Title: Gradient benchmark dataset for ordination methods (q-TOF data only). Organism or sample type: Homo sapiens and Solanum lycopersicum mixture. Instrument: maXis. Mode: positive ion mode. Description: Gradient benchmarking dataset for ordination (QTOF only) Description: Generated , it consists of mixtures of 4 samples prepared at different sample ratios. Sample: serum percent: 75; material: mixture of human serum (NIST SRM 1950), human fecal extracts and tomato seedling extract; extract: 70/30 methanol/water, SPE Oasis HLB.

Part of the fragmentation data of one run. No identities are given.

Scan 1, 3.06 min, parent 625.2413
289.9426 (2%); 325.1060 (3%); 331.9537 (3%); 393.9705 (4%); 413.9761 (3%); 415.9732 (3%); 455.9868 (4%); 475.9936 (4%); 477.9902 (7%); 540.0070 (15%); 541.0085 (4%); 558.0155 (6%); 622.0291 (100%); 623.0322 (34%)

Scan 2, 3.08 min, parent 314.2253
79.0544 (6%); 84.0775 (9%); 85.0274 (100%); 86.0311 (6%); 97.0617 (5%); 129.0743 (8%); 135.1144 (10%); 144.1008 (31%); 181.0765 (6%); 209.1221 (7%); 241.0550 (5%); 255.1542 (18%); 266.9709 (6%)

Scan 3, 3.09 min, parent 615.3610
109.1004 (6%); 131.0848 (7%); 149.1292 (9%); 159.1177 (7%); 161.1346 (7%); 171.1146 (6%); 185.1317 (8%); 187.1457 (11%); 227.1777 (10%); 241.1948 (7%); 245.1834 (7%); 255.2111 (9%); 257.1919 (9%); 267.2139 (7%); 281.2247 (8%); 291.2489 (7%); 309.2573 (8%); 323.2747 (10%); 337.2126 (12%); 349.2880 (22%); 350.2903 (8%); 367.2971 (17%); 368.3029 (9%); 385.2652 (9%); 385.3118 (100%); 386.3143 (28%); 403.3184 (27%); 404.3271 (7%)

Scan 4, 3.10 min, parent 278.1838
91.0526 (23%); 103.0515 (4%); 105.0680 (37%); 115.0524 (10%); 117.0682 (46%); 118.0717 (4%); 129.0682 (18%); 141.0679 (8%); 153.0681 (5%); 155.0846 (29%); 156.0880 (4%); 178.0772 (34%); 179.0841 (39%); 180.0880 (5%); 190.0768 (8%); 191.0849 (100%); 192.0900 (28%); 193.0995 (15%); 203.0848 (35%); 204.0921 (37%); 205.1003 (52%); 206.1036 (9%); 217.1006 (14%); 218.1083 (73%); 219.1122 (13%); 231.1176 (4%); 233.1318 (58%); 234.1353 (11%)

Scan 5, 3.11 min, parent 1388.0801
120.0800 (6%); 126.0537 (5%); 129.1011 (4%); 138.0545 (8%); 144.0672 (7%); 167.0316 (11%); 168.0630 (10%); 171.0788 (5%); 179.0323 (5%); 186.0764 (23%); 187.0716 (5%); 197.0451 (12%); 201.0877 (6%); 204.0884 (35%); 205.0882 (4%); 214.0707 (6%); 215.0592 (6%); 217.0812 (11%); 256.0829 (9%); 274.0919 (100%); 275.0966 (11%); 284.1217 (4%); 288.1199 (6%); 292.1027 (35%); 366.1442 (10%); 454.1489 (4%); 495.1798 (10%); 496.1821 (4%)

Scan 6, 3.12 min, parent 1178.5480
126.0535 (16%); 129.1017 (8%); 138.0540 (16%); 144.0641 (14%); 161.0899 (8%); 167.0335 (11%); 168.0666 (6%); 186.0754 (42%); 189.0866 (16%); 197.0439 (16%); 204.0848 (50%); 205.0857 (6%); 214.0699 (10%); 215.0548 (9%); 217.0804 (29%); 256.0805 (8%); 274.0929 (100%); 275.0944 (13%); 288.1177 (10%); 292.1023 (39%); 293.1068 (6%); 316.1151 (5%); 366.1367 (8%); 367.1409 (5%); 417.1548 (6%); 657.2404 (4%); 1097.5983 (8%); 1098.6145 (4%)

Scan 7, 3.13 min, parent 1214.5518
120.0783 (8%); 121.0269 (5%); 126.0512 (12%); 138.0533 (12%); 144.0640 (9%); 167.0336 (15%); 168.0658 (6%); 179.0326 (8%); 186.0755 (28%); 189.0865 (11%); 196.0590 (7%); 197.0452 (10%); 204.0854 (38%); 205.0915 (4%); 214.0734 (5%); 215.0528 (6%); 217.0824 (19%); 232.0773 (7%); 256.0808 (13%); 257.0869 (4%); 274.0921 (100%); 275.0927 (13%); 288.1184 (8%); 292.1031 (38%); 316.1157 (7%); 366.1359 (5%); 1097.5958 (6%); 1098.5876 (4%)

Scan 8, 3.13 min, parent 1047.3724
121.0278 (7%); 126.0530 (21%); 138.0544 (27%); 144.0645 (38%); 154.0475 (7%); 159.0888 (6%); 161.0904 (14%); 167.0326 (12%); 168.0660 (8%); 186.0760 (37%); 187.0760 (8%); 189.0872 (32%); 196.0588 (8%); 197.0450 (12%); 201.0833 (7%); 204.0860 (54%); 205.0876 (6%); 214.0703 (7%); 215.0558 (6%); 217.0817 (53%); 256.0847 (15%); 274.0919 (100%); 275.0999 (11%); 288.1200 (21%); 292.1031 (41%); 293.1088 (6%); 316.1134 (12%); 366.1423 (6%)

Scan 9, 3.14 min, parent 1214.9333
120.0796 (3%); 121.0278 (5%); 126.0538 (12%); 129.1003 (5%); 136.0717 (3%); 138.0513 (7%); 144.0638 (7%); 161.0900 (5%); 167.0331 (14%); 168.0654 (5%); 179.0349 (5%); 186.0751 (24%); 189.0846 (9%); 196.0573 (4%); 197.0442 (17%); 204.0856 (31%); 205.0891 (4%); 215.0536 (8%); 217.0823 (19%); 256.0818 (12%); 274.0908 (100%); 275.0936 (10%); 288.1190 (7%); 292.1017 (33%); 293.0988 (3%); 316.1130 (4%); 366.1390 (6%); 1097.6097 (4%)

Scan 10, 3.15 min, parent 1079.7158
121.0275 (5%); 126.0538 (13%); 138.0522 (10%); 144.0660 (13%); 151.0384 (5%); 161.0933 (5%); 167.0315 (19%); 172.0629 (5%); 182.0490 (5%); 186.0745 (18%); 187.0714 (6%); 189.0850 (22%); 196.0616 (5%); 197.0431 (15%); 201.0888 (5%); 204.0860 (35%); 205.0943 (6%); 214.0695 (11%); 217.0807 (35%); 256.0820 (13%); 274.0916 (100%); 275.0936 (10%); 288.1152 (10%); 292.1014 (35%); 293.1009 (6%); 316.1103 (8%); 417.1714 (5%); 532.1862 (5%)

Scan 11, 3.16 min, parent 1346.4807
126.0521 (14%); 129.1026 (7%); 138.0537 (16%); 144.0634 (21%); 167.0329 (10%); 168.0640 (8%); 186.0739 (40%); 187.0751 (6%); 189.0870 (9%); 196.0610 (4%); 197.0436 (8%); 204.0867 (64%); 205.0910 (4%); 214.0713 (4%); 215.0560 (6%); 217.0801 (20%); 256.0768 (9%); 274.0909 (100%); 275.0974 (10%); 284.1249 (5%); 288.1152 (9%); 292.1023 (34%); 316.1124 (9%); 366.1405 (14%); 532.1917 (4%); 785.3304 (6%); 1097.6050 (7%); 1098.5983 (5%)

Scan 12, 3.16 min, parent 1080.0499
121.0268 (7%); 126.0525 (12%); 129.0980 (5%); 138.0522 (7%); 144.0638 (14%); 161.0912 (13%); 167.0336 (18%); 168.0672 (9%); 179.0316 (7%); 186.0750 (32%); 189.0861 (19%); 197.0440 (14%); 201.0841 (6%); 204.0859 (38%); 205.0885 (7%); 214.0701 (6%); 215.0551 (6%); 217.0810 (30%); 232.0843 (5%); 238.0747 (4%); 256.0815 (13%); 274.0909 (100%); 275.0954 (13%); 288.1233 (10%); 292.1012 (24%); 316.1066 (6%); 366.1341 (6%); 514.1795 (4%)

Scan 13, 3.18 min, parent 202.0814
91.0526 (6%); 103.0531 (33%); 115.0522 (19%); 117.0677 (38%); 118.0717 (5%); 127.0516 (21%); 128.0581 (4%); 131.0548 (3%); 145.0639 (100%); 146.0665 (11%); 155.0612 (56%); 156.0670 (7%)

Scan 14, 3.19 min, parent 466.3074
147.1155 (18%); 158.0808 (35%); 159.1155 (15%); 171.1176 (15%); 175.1106 (12%); 185.1333 (13%); 198.1121 (11%); 199.1475 (37%); 201.1637 (15%); 209.1314 (37%); 211.1417 (15%); 213.1629 (37%); 215.1784 (17%); 223.1511 (14%); 225.1636 (20%); 227.1423 (55%); 227.1788 (13%); 229.1579 (12%); 239.1766 (13%); 241.1584 (12%); 293.2228 (12%); 295.2391 (14%); 319.2412 (49%); 320.2466 (17%); 337.2531 (100%); 338.2561 (25%); 412.2838 (69%); 413.2868 (39%)

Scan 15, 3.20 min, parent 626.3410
229.1575 (3%); 321.2577 (3%); 331.9545 (3%); 339.2680 (12%); 394.9718 (2%); 414.2984 (27%); 415.3035 (12%); 415.9745 (3%); 432.3117 (4%); 456.9834 (3%); 476.9982 (4%); 477.9923 (4%); 478.9911 (6%); 540.0106 (3%); 541.0106 (16%); 542.0145 (5%); 559.0179 (6%); 560.0169 (2%); 622.0275 (7%); 622.9069 (2%); 623.0314 (100%); 624.0308 (33%)

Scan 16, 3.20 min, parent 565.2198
121.0628 (10%); 138.0924 (3%); 147.0441 (7%); 164.0700 (6%); 165.0716 (2%); 171.0440 (8%); 209.0934 (2%); 219.0756 (3%); 223.0721 (9%); 237.0941 (10%); 239.1094 (3%); 247.0761 (26%); 248.0811 (4%); 250.0596 (2%); 263.0700 (19%); 264.0739 (2%); 265.0845 (100%); 266.0901 (16%); 291.0654 (48%); 292.0681 (7%); 293.0753 (2%); 402.1671 (10%); 403.1739 (3%); 428.1604 (2%)

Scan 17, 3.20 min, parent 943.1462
120.0799 (11%); 121.0279 (14%); 126.0544 (32%); 129.1008 (12%); 138.0518 (22%); 144.0633 (64%); 159.1124 (9%); 161.0918 (15%); 167.0306 (8%); 168.0610 (12%); 171.0747 (11%); 173.1236 (10%); 186.0756 (61%); 189.0862 (44%); 196.0593 (11%); 197.0416 (15%); 200.1382 (9%); 201.0863 (15%); 204.0849 (44%); 216.1000 (10%); 217.0812 (56%); 232.0780 (7%); 256.0860 (19%); 274.0899 (100%); 275.0957 (9%); 288.1151 (12%); 292.1019 (43%); 316.1128 (9%)

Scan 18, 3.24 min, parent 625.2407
293.0804 (4%); 307.0959 (6%); 325.1070 (16%); 326.1101 (3%); 331.9521 (3%); 351.0851 (10%); 351.9588 (2%); 393.9690 (4%); 413.9772 (3%); 415.9717 (2%); 455.9872 (4%); 462.1893 (2%); 475.9935 (4%); 477.9893 (6%); 540.0060 (16%); 541.0082 (4%); 558.0182 (6%); 622.0289 (100%); 623.0320 (33%)

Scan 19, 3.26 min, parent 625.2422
325.1067 (5%); 331.9527 (3%); 351.0858 (4%); 393.9698 (5%); 413.9778 (4%); 415.9707 (3%); 455.9883 (4%); 475.9938 (4%); 477.9894 (7%); 540.0057 (15%); 541.0082 (6%); 558.0169 (5%); 622.0292 (100%); 623.0320 (34%)

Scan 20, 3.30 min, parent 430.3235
95.0830 (7%); 105.0673 (9%); 114.0881 (14%); 124.1120 (18%); 133.1014 (9%); 143.0808 (8%); 151.1129 (12%); 159.1131 (20%); 162.1333 (9%); 163.1460 (8%); 175.1119 (7%); 187.1508 (11%); 209.9203 (9%); 213.1645 (8%); 244.1031 (7%); 255.2126 (35%); 273.1315 (8%); 273.2255 (10%); 287.1971 (100%); 288.2039 (14%); 338.2187 (11%); 412.3186 (71%); 413.3277 (28%)

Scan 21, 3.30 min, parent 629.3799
121.0598 (7%); 131.0325 (6%); 145.1029 (10%); 161.1288 (11%); 173.1297 (8%); 187.1471 (9%); 202.1049 (8%); 213.1690 (7%); 215.1898 (7%); 241.1993 (9%); 253.1938 (7%); 308.0888 (6%); 310.0639 (7%); 325.1048 (6%); 339.2670 (9%); 352.0934 (18%); 363.3034 (15%); 371.2134 (17%); 372.2105 (7%); 381.3142 (100%); 382.3188 (18%); 383.3206 (7%); 399.3252 (36%); 400.3374 (15%); 417.3290 (7%); 558.3529 (6%); 559.3502 (6%); 603.3068 (9%)

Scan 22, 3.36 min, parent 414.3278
93.0694 (5%); 109.1008 (7%); 121.1005 (14%); 124.1100 (7%); 126.1263 (19%); 131.0851 (7%); 133.0992 (14%); 145.1002 (10%); 147.1160 (21%); 151.1119 (6%); 157.1005 (39%); 159.1154 (24%); 161.1327 (7%); 171.1170 (12%); 173.1317 (7%); 175.1109 (16%); 177.1254 (5%); 185.1299 (5%); 197.1321 (17%); 211.1467 (6%); 225.1640 (9%); 253.1956 (100%); 254.1974 (23%); 271.2044 (77%); 272.2074 (14%); 396.3260 (84%); 397.3286 (38%); 412.3160 (9%)

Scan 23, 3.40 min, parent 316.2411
84.9603 (3%); 85.0262 (100%); 86.0288 (10%); 95.0827 (9%); 135.0955 (3%); 144.0997 (46%); 145.1055 (6%); 149.0534 (3%); 155.1452 (8%); 158.1063 (3%); 159.0794 (5%); 203.1084 (3%); 257.1736 (26%); 258.1727 (3%)

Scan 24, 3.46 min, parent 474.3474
123.0827 (3%); 131.0858 (10%); 133.0999 (3%); 140.1060 (6%); 145.1006 (4%); 147.1192 (5%); 149.0946 (25%); 151.1101 (3%); 161.1325 (28%); 162.1301 (7%); 163.1114 (9%); 227.1799 (3%); 250.1780 (4%); 253.1971 (3%); 255.2109 (39%); 256.2116 (13%); 273.2207 (100%); 274.2234 (21%); 357.2774 (4%); 385.3073 (24%); 386.3112 (7%); 396.3276 (12%); 397.3112 (4%); 397.3272 (5%); 414.3374 (79%); 415.3398 (35%); 456.3488 (7%); 457.3506 (4%)

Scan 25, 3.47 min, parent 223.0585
133.0838 (5%); 169.0365 (18%); 189.0190 (5%); 190.9998 (55%); 191.9992 (14%); 195.0015 (6%); 196.9767 (13%); 207.0336 (62%); 208.0330 (7%); 209.0114 (100%); 210.0144 (16%); 210.9829 (6%); 211.0112 (18%); 213.0072 (5%)

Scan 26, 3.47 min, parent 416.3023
107.0833 (11%); 119.0452 (14%); 119.0862 (12%); 121.0980 (10%); 124.1044 (10%); 126.1259 (11%); 133.1030 (16%); 145.1024 (13%); 147.1168 (20%); 149.1273 (14%); 159.1144 (18%); 161.1307 (70%); 171.1169 (12%); 173.1278 (24%); 199.1449 (10%); 253.1937 (22%); 255.2079 (50%); 256.2139 (14%); 271.2034 (23%); 273.2208 (100%); 274.2274 (34%); 321.2190 (14%); 323.2719 (12%); 396.3212 (14%); 397.3365 (13%); 398.3415 (99%); 399.3434 (32%); 414.3436 (37%)

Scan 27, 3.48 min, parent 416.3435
105.0681 (3%); 107.0839 (4%); 114.0898 (7%); 119.0843 (4%); 124.1114 (4%); 126.1264 (9%); 133.0998 (6%); 135.1149 (4%); 145.0997 (8%); 147.1153 (13%); 149.1316 (5%); 151.1108 (3%); 159.1160 (9%); 161.1315 (96%); 162.1339 (12%); 163.1107 (5%); 173.1318 (5%); 199.1472 (3%); 213.1613 (5%); 215.1808 (5%); 255.2104 (74%); 256.2141 (15%); 273.2206 (100%); 274.2238 (20%); 398.3409 (92%); 399.3443 (25%); 400.3441 (4%); 414.3367 (4%)

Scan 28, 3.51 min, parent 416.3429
105.0671 (3%); 107.0836 (5%); 114.0899 (9%); 121.1000 (6%); 124.1104 (9%); 126.1261 (11%); 133.1004 (5%); 135.1144 (4%); 145.0995 (6%); 147.1150 (18%); 149.1315 (4%); 151.1098 (3%); 159.1163 (12%); 161.1315 (100%); 162.1351 (12%); 163.1102 (6%); 173.1315 (7%); 185.1320 (3%); 199.1474 (4%); 213.1624 (4%); 215.1795 (4%); 255.2096 (70%); 256.2133 (14%); 273.2206 (87%); 274.2243 (18%); 398.3408 (86%); 399.3436 (25%); 400.3485 (4%)

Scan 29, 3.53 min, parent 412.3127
91.0517 (9%); 97.0687 (9%); 107.0821 (9%); 121.1040 (11%); 126.1257 (12%); 133.1003 (9%); 147.0825 (17%); 149.1001 (13%); 149.1326 (62%); 159.0824 (19%); 159.1160 (15%); 161.0964 (20%); 161.1319 (53%); 173.1332 (15%); 175.1129 (12%); 213.1239 (10%); 255.2170 (12%); 269.1872 (90%); 270.1848 (9%); 271.1984 (10%); 273.2205 (27%); 313.1967 (10%); 314.2070 (10%); 339.2229 (9%); 394.3090 (100%); 395.3117 (53%); 396.2991 (10%); 398.3355 (11%)

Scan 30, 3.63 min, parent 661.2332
195.0971 (4%); 222.0860 (3%); 319.1860 (4%); 431.1768 (3%); 472.1528 (3%); 531.2267 (7%); 556.2064 (3%); 557.2068 (3%); 559.2158 (24%); 560.2222 (10%); 561.2210 (9%); 587.2160 (8%); 588.2241 (5%); 589.2252 (5%); 602.0270 (5%); 619.2408 (100%); 620.2403 (60%); 621.2446 (21%); 622.2402 (4%); 643.2526 (3%)

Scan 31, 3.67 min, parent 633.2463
167.0803 (6%); 198.1180 (7%); 205.0948 (9%); 214.1073 (5%); 227.1185 (5%); 240.1209 (5%); 271.1266 (9%); 283.1049 (11%); 286.1266 (9%); 299.1365 (100%); 300.1404 (23%); 301.1188 (5%); 307.1226 (5%); 317.1134 (14%); 327.1357 (15%); 329.1300 (6%); 399.1588 (5%); 428.1508 (9%); 429.1513 (10%); 430.1827 (6%); 465.2433 (6%); 515.2242 (6%); 633.2529 (34%)

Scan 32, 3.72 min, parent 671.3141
109.0294 (4%); 209.0830 (4%); 273.0711 (4%); 301.1258 (4%); 324.1477 (4%); 339.2197 (6%); 509.2349 (4%); 509.2725 (11%); 602.0127 (7%); 671.3217 (100%)

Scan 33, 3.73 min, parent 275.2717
88.0742 (24%); 102.0906 (18%); 104.0668 (5%); 106.0841 (35%); 212.2392 (15%); 213.2381 (6%); 214.2347 (4%); 230.2466 (36%); 256.2611 (100%); 257.2651 (35%)

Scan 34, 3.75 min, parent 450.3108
133.1018 (12%); 135.1148 (17%); 147.1166 (14%); 158.0820 (13%); 159.1152 (15%); 161.1321 (21%); 163.1453 (13%); 171.1143 (13%); 175.1453 (34%); 177.1264 (18%); 185.1336 (14%); 187.1467 (12%); 189.1245 (15%); 199.1489 (16%); 201.1618 (60%); 211.1427 (12%); 213.1646 (18%); 215.1781 (49%); 229.1938 (14%); 239.1779 (17%); 254.2065 (12%); 255.2068 (18%); 257.1920 (16%); 321.2578 (58%); 339.2673 (89%); 340.2729 (19%); 414.3014 (100%); 415.3044 (31%)

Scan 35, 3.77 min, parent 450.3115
107.0844 (15%); 133.1000 (25%); 135.1149 (18%); 147.1166 (26%); 149.1321 (19%); 158.0803 (31%); 159.1158 (23%); 161.1317 (29%); 175.1461 (28%); 177.1252 (27%); 187.1458 (21%); 189.1629 (23%); 199.1476 (19%); 201.1629 (73%); 203.1409 (13%); 211.1469 (22%); 213.1638 (20%); 215.1787 (55%); 229.1568 (15%); 239.1791 (14%); 243.2113 (14%); 254.2007 (14%); 321.2579 (52%); 322.2597 (17%); 339.2679 (100%); 340.2717 (22%); 414.3005 (91%); 415.3015 (35%)

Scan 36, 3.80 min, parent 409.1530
216.0113 (30%); 321.2000 (37%); 337.2011 (34%); 339.2200 (100%); 341.2296 (55%); 357.2308 (37%)

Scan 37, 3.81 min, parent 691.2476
409.1665 (40%); 512.1438 (19%); 513.1777 (38%); 514.1802 (20%); 515.1755 (22%); 520.0000 (17%); 528.2035 (18%); 531.1848 (17%); 540.0000 (50%); 555.1875 (18%); 556.2155 (17%); 600.2133 (43%); 601.2355 (25%); 602.0262 (55%); 602.2164 (17%); 614.2313 (20%); 622.0379 (19%); 629.4737 (14%); 659.1746 (26%); 659.2311 (85%); 660.2399 (100%); 661.2462 (79%); 662.2337 (29%); 673.2424 (53%); 674.2431 (37%)

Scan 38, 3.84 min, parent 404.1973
79.0485 (3%); 85.0236 (6%); 91.0520 (5%); 93.0684 (11%); 103.0518 (7%); 105.0685 (100%); 117.9590 (5%); 119.0461 (4%); 121.0627 (36%); 122.0300 (4%); 122.0667 (6%); 129.0540 (13%); 162.9958 (7%); 171.0290 (3%); 179.9479 (4%); 185.0114 (4%); 203.0201 (4%); 247.0499 (4%); 254.9744 (4%); 283.0379 (4%); 339.2213 (8%); 340.2178 (4%)

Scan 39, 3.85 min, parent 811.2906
129.1003 (8%); 130.0518 (5%); 130.1015 (5%); 184.0745 (5%); 202.1119 (4%); 230.1114 (4%); 293.7943 (4%); 319.1745 (5%); 343.1145 (4%); 409.1643 (30%); 410.1658 (5%); 425.1368 (100%); 426.0909 (5%); 426.1365 (26%); 427.1396 (16%)

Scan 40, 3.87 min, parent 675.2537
130.9352 (4%); 263.2389 (4%); 271.0991 (4%); 365.2207 (4%); 409.1605 (6%); 545.2334 (6%); 573.2349 (30%); 574.1845 (4%); 574.2411 (18%); 601.2019 (6%); 602.0105 (5%); 602.2272 (8%); 603.2288 (6%); 633.2555 (100%); 634.1733 (6%); 634.2594 (73%); 635.2585 (32%); 636.2545 (6%)

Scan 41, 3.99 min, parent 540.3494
104.1041 (27%); 105.0327 (6%); 140.0643 (5%); 184.0728 (100%); 185.0778 (14%); 199.0365 (7%); 289.7675 (5%); 339.2822 (10%); 349.2435 (5%)

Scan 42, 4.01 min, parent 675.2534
497.1796 (13%); 498.1844 (5%); 499.1895 (3%); 512.2023 (3%); 513.2062 (2%); 542.1917 (2%); 556.1913 (5%); 557.2001 (9%); 558.1993 (5%); 586.2503 (3%); 589.2345 (2%); 602.0206 (2%); 616.2230 (6%); 617.2204 (6%); 630.2283 (4%); 643.2408 (43%); 644.1273 (2%); 644.2476 (100%); 645.1436 (2%); 645.2484 (46%); 646.2501 (25%); 647.2551 (5%); 657.2572 (52%); 658.2542 (25%); 659.2597 (12%); 660.2532 (3%)

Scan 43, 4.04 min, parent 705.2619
110.0722 (35%); 129.1006 (39%); 227.0566 (23%); 513.1826 (46%); 553.1252 (20%); 571.2483 (20%); 602.0350 (20%); 614.2346 (33%); 615.2333 (34%); 629.2628 (17%); 644.0102 (37%); 673.2576 (34%); 674.2589 (100%); 675.2556 (23%); 676.2579 (20%); 687.2689 (55%)

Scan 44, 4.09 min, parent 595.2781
93.0680 (11%); 95.0855 (12%); 97.0976 (4%); 105.0663 (3%); 107.0811 (5%); 109.1008 (9%); 123.1164 (7%); 127.0766 (3%); 133.0964 (4%); 135.1170 (5%); 147.1185 (4%); 149.1298 (8%); 159.1149 (8%); 173.0201 (5%); 173.1362 (3%); 187.1509 (3%); 209.0833 (3%); 243.2137 (7%); 335.2558 (100%); 336.2597 (28%); 337.2623 (8%); 355.8423 (3%); 394.9340 (3%)

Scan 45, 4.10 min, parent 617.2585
109.0969 (4%); 182.1116 (3%); 203.0581 (6%); 265.0106 (5%); 277.0881 (3%); 282.9666 (4%); 283.0195 (100%); 284.0183 (6%); 285.0155 (5%); 289.9482 (5%); 301.0209 (4%); 319.1959 (3%); 324.0535 (4%); 331.9561 (6%); 335.2585 (41%); 336.2627 (6%); 339.2224 (6%); 357.0541 (8%); 393.9633 (6%); 413.9731 (11%); 415.9736 (4%); 416.9585 (4%); 473.2054 (5%); 475.9890 (11%); 477.9911 (13%); 540.0082 (24%); 558.0193 (13%)

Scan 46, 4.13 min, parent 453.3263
105.0679 (19%); 107.0844 (24%); 109.0963 (15%); 119.0846 (48%); 123.1171 (21%); 133.0997 (33%); 135.1163 (15%); 145.1007 (34%); 159.1152 (56%); 161.1289 (12%); 163.1486 (17%); 173.1341 (38%); 175.1444 (18%); 177.1625 (21%); 187.1479 (41%); 189.1623 (43%); 191.1775 (23%); 201.1631 (100%); 203.1834 (20%); 213.1615 (27%); 215.1796 (47%); 217.1598 (12%); 219.1760 (39%); 241.1929 (12%); 243.2102 (18%); 255.2142 (12%); 267.2090 (13%); 407.3292 (33%)

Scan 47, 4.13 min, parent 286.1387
115.0527 (18%); 116.0561 (4%); 135.0425 (21%); 136.0459 (3%); 143.0476 (24%); 144.0522 (4%); 151.0991 (3%); 159.0435 (4%); 171.0435 (21%); 172.0467 (4%); 173.0596 (11%); 201.0537 (100%); 202.0567 (14%)

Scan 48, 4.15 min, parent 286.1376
115.0528 (26%); 135.0435 (32%); 136.0460 (3%); 143.0482 (29%); 144.0518 (4%); 151.0981 (2%); 159.0434 (6%); 171.0438 (23%); 172.0462 (3%); 173.0586 (11%); 201.0539 (100%); 202.0564 (12%)

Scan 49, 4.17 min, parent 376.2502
125.0689 (14%); 126.0517 (3%); 127.0535 (4%); 170.9687 (3%); 201.0476 (4%); 208.1440 (20%); 209.1289 (80%); 210.1270 (8%); 218.1292 (35%); 219.1108 (10%); 228.1195 (3%); 260.1535 (5%); 274.1891 (9%); 275.1743 (33%); 276.1803 (10%); 292.2022 (94%); 293.1880 (49%); 294.1915 (9%); 295.1941 (9%); 302.1367 (5%); 302.1849 (100%); 303.1921 (18%); 304.1858 (4%); 313.2173 (3%); 331.2121 (4%); 343.2209 (6%); 358.2490 (9%); 358.2864 (3%)

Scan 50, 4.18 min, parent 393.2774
126.0580 (2%); 149.0212 (2%); 189.0431 (3%); 209.1273 (13%); 210.1369 (4%); 240.0044 (2%); 247.9367 (2%); 267.0915 (2%); 275.1769 (4%); 292.1993 (11%); 293.1939 (11%); 294.1908 (4%); 302.1821 (17%); 303.1882 (6%); 332.9572 (2%); 337.2048 (6%); 343.2316 (2%); 376.2610 (100%); 377.2639 (26%); 378.2671 (4%)

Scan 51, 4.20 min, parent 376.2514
107.0834 (3%); 108.0406 (3%); 126.0413 (3%); 126.0559 (11%); 135.1177 (3%); 191.1192 (3%); 208.1465 (25%); 209.0819 (5%); 209.1286 (74%); 210.1256 (14%); 218.1309 (29%); 219.1180 (8%); 243.2093 (3%); 260.1508 (3%); 274.1945 (5%); 275.1773 (35%); 276.1775 (7%); 292.2005 (98%); 293.1863 (49%); 294.1848 (10%); 302.1296 (3%); 302.1870 (100%); 303.1938 (9%); 304.1926 (5%); 313.2112 (6%); 333.1419 (3%); 357.2774 (3%); 358.2503 (11%)
